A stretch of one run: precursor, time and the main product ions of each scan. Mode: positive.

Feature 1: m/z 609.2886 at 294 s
209.0772;93
230.1726;87
275.0614;79
278.1881;77
371.1930;79
421.1794;75
423.1951;157
424.2067;106
572.2096;79
607.2956;91
607.3396;169
607.3728;81
607.7440;81
609.2863;1000

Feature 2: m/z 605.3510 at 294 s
171.1007;522
189.1120;522
251.1287;511
297.1580;543
383.2058;511
387.2336;696
399.1998;1000
399.2471;598
435.2012;641
445.2377;837
587.3546;554
603.3483;609
603.3852;717
605.3522;815

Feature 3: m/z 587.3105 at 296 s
159.1085;249
161.1017;193
227.1285;646
271.0962;204
280.1249;204
397.2144;215
399.1985;365
401.2220;232
413.2128;265
554.3450;199
569.3130;492
570.3058;282
584.3167;1000
585.3163;724

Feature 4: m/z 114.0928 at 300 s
86.0578;203
97.0651;166
114.0938;1000

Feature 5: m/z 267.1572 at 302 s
115.0751;218
125.1497;309
135.0817;209
166.1347;200
169.9917;327
187.0670;336
191.1089;318
207.1835;218
231.1765;200
233.1002;209
233.1549;245
249.1850;127
255.0983;127
267.1546;1000

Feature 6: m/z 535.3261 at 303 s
151.0809;345
219.1677;371
237.0698;517
244.1435;293
261.1552;293
295.1291;336
420.2122;319
477.1433;293
514.3518;284
515.3217;388
519.3229;328
533.3047;776
533.3950;448
535.3269;1000

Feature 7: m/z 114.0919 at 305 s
98.0725;197
114.0923;1000

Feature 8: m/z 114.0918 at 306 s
80.2120;96
114.0908;1000

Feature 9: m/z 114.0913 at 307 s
94.0461;219
96.0789;269
114.0918;1000

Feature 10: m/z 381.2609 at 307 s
83.0494;322
117.0922;256
143.1042;256
174.0746;289
191.1093;281
192.1293;289
217.1267;240
223.1304;256
267.1431;256
268.1238;281
347.1923;248
372.6682;322
379.2224;397
381.2624;1000

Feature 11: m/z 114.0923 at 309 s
113.0673;158
114.0931;1000
114.1201;256

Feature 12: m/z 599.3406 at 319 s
99.0825;278
177.1247;409
187.0968;400
209.1255;296
227.1267;478
235.1721;322
245.1374;461
285.0922;287
320.2109;313
369.6898;296
433.7122;409
544.3779;330
581.3311;522
597.3170;1000

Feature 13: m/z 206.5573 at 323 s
105.0340;1000
106.0349;313
134.9381;70
160.9933;496
165.1120;174
179.0040;252
180.0047;270
182.9793;226
195.0491;200
197.0161;244
198.0168;252
202.0190;287

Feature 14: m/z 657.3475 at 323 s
111.0854;108
149.0576;131
227.1292;113
241.1650;95
245.1314;118
337.1041;1000
338.1072;702
339.1086;851
340.1126;355
340.1841;113
469.2385;113
639.3488;175
655.3176;116
655.4158;144

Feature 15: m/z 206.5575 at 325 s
105.0341;1000
107.0406;209
141.0838;216
160.9912;166
163.0078;158
179.0041;223
179.1422;101
194.9743;209
195.0271;288
195.0510;338
197.0105;180
201.0523;180

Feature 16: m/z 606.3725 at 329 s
183.1175;407
189.1129;453
213.1104;442
233.1552;500
321.2066;477
337.1034;1000
338.1237;465
384.1889;419
417.2143;465
427.3580;523
552.3066;419
591.3619;407
603.3760;849
604.3949;1000

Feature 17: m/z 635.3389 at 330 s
99.0471;138
163.1377;112
209.1059;147
249.1135;138
319.2267;132
323.1836;135
331.1947;112
337.1038;315
359.1830;115
409.2425;115
447.2403;250
615.3851;138
633.3557;212
635.3428;1000

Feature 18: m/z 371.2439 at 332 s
127.1109;111
172.1067;105
173.1385;145
189.1105;120
221.1681;102
227.1262;130
229.1494;133
261.1132;105
271.0761;102
294.2265;96
320.2221;108
338.2348;105
364.2161;108
371.2422;1000

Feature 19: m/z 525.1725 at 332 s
106.0425;62
121.1060;59
169.0998;59
171.0789;64
226.0399;73
254.1991;57
268.2049;60
317.2179;59
329.1354;62
360.2710;126
471.3492;57
505.3539;57
523.3174;101
525.1739;1000

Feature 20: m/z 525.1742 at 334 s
109.0945;64
221.2041;62
223.1425;64
307.1939;62
361.2774;76
389.3003;66
391.7048;64
455.5185;80
460.2999;92
504.3095;64
523.2833;102
523.3248;128
523.3539;66
525.1736;1000

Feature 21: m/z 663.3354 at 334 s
163.0820;59
181.1286;59
211.0950;62
213.1154;56
227.1331;67
245.1366;56
249.1093;113
249.1480;65
276.2025;61
277.1485;59
283.1544;59
350.1562;56
475.2326;129
663.3376;1000

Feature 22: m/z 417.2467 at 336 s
107.0759;708
115.0690;583
176.0693;646
217.1473;625
227.1356;1000
228.1621;750
245.1469;583
276.1428;729
293.0770;708
347.2592;688
381.3101;646
390.0864;646
399.2385;938
415.2316;688

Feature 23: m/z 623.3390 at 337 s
143.1066;67
153.0925;73
191.1038;92
191.1479;67
211.0967;95
263.1320;67
325.2097;65
407.2850;65
435.2436;80
437.2162;115
620.3807;78
621.3126;193
621.3730;78
623.3411;1000

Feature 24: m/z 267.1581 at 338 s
133.0941;98
165.0843;55
165.1329;101
167.1133;85
189.1021;65
205.1258;62
209.1146;75
248.2214;72
249.1101;68
249.1749;98
251.1637;88
251.1997;124
264.8695;78
267.1574;1000

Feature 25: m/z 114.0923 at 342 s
114.0941;1000

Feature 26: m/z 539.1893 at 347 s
105.0717;35
145.0975;30
165.0941;42
171.0787;33
193.1542;42
217.1333;39
223.1596;31
245.1328;49
251.2072;31
267.1587;48
285.1696;33
534.2499;36
537.3342;65
539.1877;1000

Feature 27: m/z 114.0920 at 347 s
114.0604;235
114.0913;1000

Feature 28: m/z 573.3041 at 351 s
127.0776;224
167.1427;230
209.1539;447
227.1282;263
227.1701;270
245.1902;316
253.0860;230
277.1328;237
313.2748;1000
314.2817;303
347.2009;257
414.2855;230
555.3164;230
571.3448;447

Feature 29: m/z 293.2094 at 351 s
143.0589;853
147.1175;912
171.1208;883
193.0855;500
195.1443;735
197.1189;1000
209.1204;912
217.2294;765
254.0979;588
262.1154;676
277.2591;412
291.1980;382

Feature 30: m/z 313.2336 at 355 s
97.0632;122
97.1005;113
135.1211;113
139.0733;118
149.0633;149
173.1559;127
175.0900;167
207.1406;118
215.0275;136
279.1986;122
279.2338;290
295.2043;149
311.2625;113
313.2330;1000

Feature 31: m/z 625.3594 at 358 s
203.1987;297
213.1076;288
227.1763;297
239.1212;313
265.1548;288
277.0601;331
306.6737;297
409.2195;297
413.2325;365
439.2928;305
467.3073;339
608.4172;415
623.3670;347
625.3613;1000

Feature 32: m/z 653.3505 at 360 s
95.0897;113
121.0644;128
161.1318;104
171.1023;116
179.1023;104
193.1184;122
239.1273;259
241.1582;125
242.1591;110
253.1619;104
330.6799;110
465.2449;213
651.4315;207
653.3528;1000

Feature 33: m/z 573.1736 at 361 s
93.0733;21
123.0844;26
143.1065;22
193.1270;36
298.1649;22
365.1901;22
381.0942;40
383.2411;34
519.3233;34
537.3573;25
537.3740;34
555.3790;26
571.3194;27
573.1734;1000

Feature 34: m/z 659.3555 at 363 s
95.0854;101
166.1145;72
175.0692;65
197.0126;60
223.1423;68
317.2093;142
318.2110;104
348.2060;61
365.1365;1000
366.1432;370
397.2260;78
419.2906;58
577.2852;58
643.4340;68

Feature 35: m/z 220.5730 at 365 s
105.0344;1000
106.0365;281
131.1096;342
160.9897;211
161.0972;254
162.1117;254
179.0025;482
191.0569;254
194.9745;219
196.9925;272
197.0126;438
198.0173;219
203.1106;219
215.0241;842

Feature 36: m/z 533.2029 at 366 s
147.1200;227
163.0764;448
169.1312;305
171.1029;266
189.1323;234
191.1094;247
201.1467;234
256.1178;273
361.1675;240
362.1303;1000
363.1345;286
381.1006;435
503.1357;552
531.3595;610

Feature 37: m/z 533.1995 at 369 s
105.0327;478
109.0215;313
212.0737;278
277.0664;296
290.2164;356
336.2110;278
355.7037;287
362.1242;1000
362.7165;296
399.1145;339
491.3239;278
503.1294;478
531.2795;287
531.3588;278

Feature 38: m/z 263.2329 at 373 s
127.1112;181
169.1024;225
175.1480;167
187.0127;181
218.9643;152
227.1311;101
227.1651;203
237.2292;116
245.2270;217
246.2327;210
263.2335;1000

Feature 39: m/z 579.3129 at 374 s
127.0775;169
127.1135;140
169.0817;150
209.0884;145
280.0911;179
337.1976;169
353.2254;164
361.2387;145
395.1523;164
507.7653;150
544.9922;184
560.9325;155
561.3365;164
579.3135;1000

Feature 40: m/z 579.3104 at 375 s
109.1006;109
131.0662;118
133.0801;167
141.0910;112
189.1129;103
209.0786;136
265.1059;100
277.2124;100
365.1746;112
391.2064;130
419.1965;100
471.3105;124
577.3312;188
579.3182;1000

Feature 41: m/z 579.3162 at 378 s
107.0882;221
133.0850;227
171.1052;227
173.1667;203
183.0930;203
301.1411;239
357.2383;233
371.2357;356
393.2183;233
425.1957;215
437.2141;245
533.2668;264
577.3478;331
579.3162;1000

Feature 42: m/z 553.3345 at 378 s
154.0850;119
197.1025;147
211.0931;155
246.1836;126
247.1814;126
257.1551;133
287.1383;126
296.1711;119
362.2210;130
409.2196;327
535.1826;130
551.3433;270
551.6672;126
553.3349;1000

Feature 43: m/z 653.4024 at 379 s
111.0818;116
184.0756;299
205.1227;118
209.1554;86
227.1379;104
228.1384;84
396.1797;88
410.2150;108
609.3180;84
609.3611;182
625.9769;104
651.3903;150
651.4250;94
653.4050;1000

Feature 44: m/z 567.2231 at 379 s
121.0582;92
177.0805;102
227.0538;105
247.1062;105
252.2068;102
275.1316;98
351.1786;98
375.2801;105
429.1973;98
445.1848;197
517.3659;102
535.3347;102
565.3380;121
567.2232;1000

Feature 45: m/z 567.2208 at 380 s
184.0780;120
207.1038;117
238.1508;120
287.0873;117
310.1469;124
347.1103;353
348.1162;124
369.2261;113
387.1540;127
402.1433;113
541.3433;141
565.3397;205
565.3849;163
567.2250;1000

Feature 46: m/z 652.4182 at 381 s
97.1027;96
184.0736;1000
185.0773;149
196.0943;78
304.1474;81
337.1049;205
365.2328;83
383.3001;81
403.1703;88
413.2816;93
485.2742;106
605.3469;83
637.4062;207
652.4221;565

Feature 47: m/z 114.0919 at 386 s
114.0908;1000

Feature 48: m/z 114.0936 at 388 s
114.0911;1000

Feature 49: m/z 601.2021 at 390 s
111.0792;71
133.0849;61
155.1466;57
196.1271;57
199.0298;69
227.1278;59
233.0806;119
235.0959;73
305.2101;65
317.1998;65
431.2648;71
479.1727;111
480.1752;77
601.2057;1000

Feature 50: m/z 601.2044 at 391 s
89.0598;94
121.1039;154
144.1112;102
189.1157;118
213.1046;99
233.0766;278
235.1391;89
319.1791;105
381.0940;139
399.2367;94
413.2527;120
415.2505;115
584.2775;99
601.2053;1000

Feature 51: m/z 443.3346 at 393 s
84.0470;166
117.0772;183
143.1257;171
149.0977;160
167.1095;200
209.1148;194
265.2134;171
265.2645;269
276.0272;160
291.0624;177
423.3050;160
423.3361;166
441.3250;229
443.3372;1000

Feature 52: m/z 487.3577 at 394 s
107.0882;155
125.1299;136
197.1216;141
233.1584;160
247.1651;146
251.1794;136
269.2237;141
275.1408;164
297.6768;160
321.2817;141
329.2839;160
433.2283;141
485.3432;230
487.3610;1000

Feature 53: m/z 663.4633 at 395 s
107.0840;67
110.0763;65
135.1212;76
153.0900;59
179.1132;69
185.0761;59
186.7842;67
261.1167;65
392.6627;71
393.2221;61
396.2263;61
613.2899;61
661.4100;97
663.4677;1000

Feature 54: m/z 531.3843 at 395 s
87.0491;100
127.1136;80
131.0686;71
171.0791;73
191.1395;71
235.1402;73
307.1447;73
313.0573;75
321.1660;83
423.2594;73
439.2469;105
466.2188;75
492.2695;75
531.3868;1000

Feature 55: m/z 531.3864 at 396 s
161.1367;77
171.0944;72
217.0822;70
227.1249;70
371.2386;82
385.2195;68
425.2603;70
480.3804;109
493.3163;77
514.2790;104
519.8171;72
529.3176;92
529.3533;152
531.3851;1000

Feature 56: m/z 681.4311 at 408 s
111.0898;170
184.0749;170
197.0963;181
279.1954;205
327.2018;170
365.2545;175
384.2303;187
435.2240;175
465.3330;205
629.4424;181
672.4260;193
674.4260;205
679.4298;427
681.4310;1000

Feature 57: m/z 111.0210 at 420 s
88.0198;685
100.0149;1000
100.9469;421
101.0130;816

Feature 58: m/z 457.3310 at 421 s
85.1036;923
97.1045;1000
109.0674;923
125.0592;718
127.0171;821
135.0440;846
151.0395;692
165.0178;692
213.0727;744
256.1718;846
293.2951;744
319.2326;821
441.3093;949
455.1824;769

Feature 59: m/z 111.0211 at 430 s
74.9350;686
99.0174;1000

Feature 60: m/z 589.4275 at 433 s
149.1339;158
183.1090;131
229.1194;131
248.1585;122
249.1822;177
257.0905;195
262.1248;113
277.0832;158
277.2556;158
363.2175;149
372.2555;122
393.2073;118
411.3671;199
589.4285;1000

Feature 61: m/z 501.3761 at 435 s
141.0958;140
153.0752;163
223.0947;145
239.2305;154
253.0956;118
288.1610;122
313.2194;127
355.3061;118
361.2543;131
379.2826;145
407.1824;145
499.3738;122
499.7205;163
501.3791;1000

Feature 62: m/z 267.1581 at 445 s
110.0619;158
150.9810;184
191.1096;230
194.9555;184
194.9861;72
220.9261;92
237.2054;171
243.0471;171
243.1713;217
249.1137;158
249.1420;178
265.1424;158
267.1554;1000

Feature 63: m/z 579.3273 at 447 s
126.0317;306
169.0952;270
180.9891;766
181.9928;261
195.1112;324
216.9921;622
234.9981;487
262.9959;1000
347.2336;270
449.1968;333
521.3413;324
576.3965;279
577.4166;288
579.3240;595

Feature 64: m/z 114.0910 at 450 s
80.6388;193
114.0921;1000

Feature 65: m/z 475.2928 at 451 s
109.0258;230
175.1377;184
251.0456;1000
252.0512;204
269.0081;184
275.2730;217
307.1078;678
325.1197;197
338.8126;197
363.1303;263
363.1722;474
419.2344;382
473.3040;270
475.2993;388

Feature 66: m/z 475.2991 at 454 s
213.1895;276
249.1420;250
251.0493;655
271.2574;259
307.1118;1000
363.1707;569
369.2538;284
380.2576;293
419.2353;698
420.2357;396
430.7292;241
473.0299;267
473.3121;293
475.2975;879

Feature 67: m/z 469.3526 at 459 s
109.0943;342
113.0568;378
161.0939;366
165.0739;378
175.1033;305
221.1593;293
229.1916;219
277.2090;342
388.1373;232
451.3999;354
466.3258;451
467.3542;219
467.7848;317
469.3491;1000

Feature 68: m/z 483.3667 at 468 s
85.1016;129
95.0799;152
97.1055;244
113.0609;143
153.0896;147
173.0929;147
189.1114;240
190.1119;157
369.3109;129
393.3370;147
427.0979;138
467.3407;143
481.3558;189
483.3685;1000

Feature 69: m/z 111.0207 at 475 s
110.0802;762
111.0203;738
111.0770;571
111.0930;1000

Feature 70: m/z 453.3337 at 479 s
102.0603;188
108.0836;225
136.1183;196
137.1355;196
148.1238;210
160.1247;217
177.0560;254
181.1201;203
189.1565;188
203.1785;203
242.1962;196
393.3333;188
451.3542;442
453.3300;1000

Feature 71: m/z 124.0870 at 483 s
124.0384;138
124.0878;1000
124.1138;108

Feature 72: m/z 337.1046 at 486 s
110.1430;42
117.9577;201
218.8640;146
281.2420;83
319.1893;132
337.1063;1000

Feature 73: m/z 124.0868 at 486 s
123.0776;258
124.0363;250
124.0649;150
124.0891;1000

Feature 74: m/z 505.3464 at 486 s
95.0917;231
191.8943;206
205.0649;100
303.0016;106
331.7526;125
363.2436;175
482.4080;106
485.3562;106
488.9913;125
498.5941;144
502.3542;106
503.2786;206
503.3412;131
505.3451;1000

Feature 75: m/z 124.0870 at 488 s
110.0844;226
124.0864;1000

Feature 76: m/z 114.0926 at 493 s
96.0810;164
114.0929;1000

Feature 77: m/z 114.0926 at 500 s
81.8161;117
114.0925;1000

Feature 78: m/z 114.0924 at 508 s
87.4285;46
114.0915;1000

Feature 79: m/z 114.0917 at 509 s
114.0921;1000

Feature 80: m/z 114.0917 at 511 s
114.0924;1000
114.1268;160
114.3418;50

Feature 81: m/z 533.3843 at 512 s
158.9681;303
190.9004;211
207.0323;183
249.1136;174
259.0489;202
309.0959;183
349.2292;193
359.1874;229
362.8843;220
394.3661;183
530.4108;202
531.3102;174
531.3621;211
533.3844;1000

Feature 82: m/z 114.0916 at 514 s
96.0866;221
114.0901;1000

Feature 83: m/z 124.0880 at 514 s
123.0887;39
124.0052;34
124.0375;139
124.0881;1000
124.1294;76

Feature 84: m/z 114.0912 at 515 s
114.0394;117
114.0921;1000

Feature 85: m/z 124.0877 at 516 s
122.0792;73
124.0876;1000

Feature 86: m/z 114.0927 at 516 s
96.0791;244
114.0907;1000

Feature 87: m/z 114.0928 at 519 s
113.5993;220
113.9775;165
114.0179;181
114.0917;1000

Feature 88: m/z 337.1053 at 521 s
151.0955;101
196.8027;18
221.1207;79
227.1700;67
240.1150;73
321.3134;82
329.9958;85
332.9980;40
335.1873;67
337.1038;1000

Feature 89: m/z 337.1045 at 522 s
95.0819;71
169.9346;56
181.1200;91
215.1616;79
254.2624;67
317.2105;71
318.2257;103
319.1572;83
321.1454;87
322.3171;111
335.0505;52
335.1671;75
337.1041;1000

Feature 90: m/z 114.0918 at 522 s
113.0757;157
114.0921;1000
114.2626;86

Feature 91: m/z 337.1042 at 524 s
171.0605;90
198.1991;123
226.1474;171
229.0105;47
232.8721;95
267.1490;175
319.2745;95
334.7188;128
335.1816;175
337.1070;1000

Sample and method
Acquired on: maXis
Sample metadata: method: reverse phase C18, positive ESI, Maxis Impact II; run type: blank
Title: Lululemon clothes study
